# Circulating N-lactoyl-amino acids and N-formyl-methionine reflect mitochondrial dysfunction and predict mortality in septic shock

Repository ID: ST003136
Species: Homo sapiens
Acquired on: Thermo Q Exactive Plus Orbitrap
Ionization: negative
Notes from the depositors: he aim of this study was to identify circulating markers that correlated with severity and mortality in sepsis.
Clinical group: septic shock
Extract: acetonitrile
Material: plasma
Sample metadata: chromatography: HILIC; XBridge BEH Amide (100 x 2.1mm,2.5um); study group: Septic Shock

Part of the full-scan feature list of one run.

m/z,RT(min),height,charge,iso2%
74.025,4.55,4.5e5,-,-
97.041,4.55,4.0e5,-,-
635.329,4.55,3.0e5,1,-
206.003,4.55,2.0e5,-,-
230.047,4.55,1.9e5,-,-
763.915,4.55,1.7e5,-,-
278.093,4.55,1.4e5,-,-
765.912,4.55,1.4e5,-,-
239.093,4.55,1.4e5,-,-
188.036,4.55,1.3e5,-,-
176.057,4.55,1.3e5,-,-
255.035,4.55,1.2e5,-,-
191.093,4.55,9.0e4,-,-
208.000,4.55,8.4e4,-,-
215.129,4.55,8.0e4,-,-
233.057,4.55,7.5e4,-,-
223.020,4.55,6.5e4,-,-
606.329,4.55,6.4e4,-,-
102.064,4.55,5.7e4,-,-
179.021,4.55,5.7e4,-,-
145.014,4.55,3.8e4,-,-
113.061,4.55,3.3e4,-,-
77.021,4.57,7.0e5,-,-
279.090,4.57,6.0e5,-,-
235.063,4.57,3.8e5,-,-
271.155,4.57,3.3e5,-,-
142.051,4.57,3.2e5,-,-
302.661,4.57,2.9e5,2,-
300.113,4.57,2.7e5,-,-
311.062,4.57,2.4e5,-,-
369.134,4.57,2.3e5,1,-
173.026,4.57,2.1e5,-,-
304.085,4.57,2.1e5,-,-
285.094,4.57,2.0e5,-,-
382.153,4.57,1.8e5,-,-
365.120,4.57,1.7e5,-,-
159.011,4.57,1.0e5,-,-
234.067,4.57,9.4e4,-,-
319.077,4.57,8.9e4,-,-
203.037,4.57,8.0e4,-,-
339.111,4.57,7.5e4,-,-
120.997,4.57,7.3e4,-,-
172.030,4.57,6.7e4,-,-
235.632,4.57,5.7e4,-,-
299.156,4.57,5.6e4,-,-
254.039,4.57,4.2e4,-,-
222.099,4.59,7.8e5,1,-
102.020,4.59,5.1e5,-,-
371.150,4.59,2.4e5,-,-
367.136,4.59,2.3e5,-,-
451.988,4.59,1.4e5,-,-
307.085,4.59,9.2e4,-,-
136.077,4.59,8.1e4,-,-
374.113,4.59,8.1e4,-,-
223.138,4.59,6.8e4,-,-
536.164,4.59,5.5e4,-,-
543.080,4.59,5.5e4,-,-
372.097,4.59,5.4e4,-,-
453.985,4.59,5.4e4,-,-
211.098,4.59,4.5e4,-,-
121.039,4.59,3.6e4,-,-
129.019,4.61,7.8e5,-,-
235.083,4.61,6.5e5,1,15
430.005,4.61,6.1e5,1,36
82.030,4.61,3.2e5,-,-
100.041,4.61,2.3e5,-,-
434.021,4.61,1.8e5,-,-
789.065,4.61,1.6e5,1,-
221.067,4.61,1.5e5,-,-
161.082,4.61,1.3e5,-,-
122.025,4.61,8.8e4,-,-
259.013,4.61,8.7e4,-,-
466.149,4.61,7.1e4,2,-
811.047,4.61,6.6e4,-,-
440.034,4.61,6.6e4,-,-
484.060,4.61,6.4e4,-,-
324.094,4.61,3.9e4,-,-
320.131,4.61,3.5e4,-,-
147.066,4.63,8.5e5,1,-
539.139,4.63,7.8e5,1,7
147.030,4.63,6.5e5,-,-
412.040,4.63,5.7e5,1,9
437.035,4.63,4.3e5,1,8
410.060,4.63,3.5e5,1,-
163.061,4.63,3.3e5,-,-
316.051,4.63,2.9e5,1,-
319.021,4.63,2.8e5,-,-
483.151,4.63,2.5e5,1,-
212.003,4.63,2.4e5,-,-
368.050,4.63,2.4e5,-,-
244.585,4.63,2.4e5,-,-
124.023,4.63,2.3e5,-,-
195.035,4.63,1.8e5,-,-
282.997,4.63,1.7e5,-,-
393.045,4.63,1.5e5,-,-
168.013,4.63,1.5e5,-,-
132.997,4.63,1.5e5,-,-
211.002,4.63,1.5e5,-,-
199.073,4.63,1.4e5,-,-
255.088,4.63,1.3e5,-,-
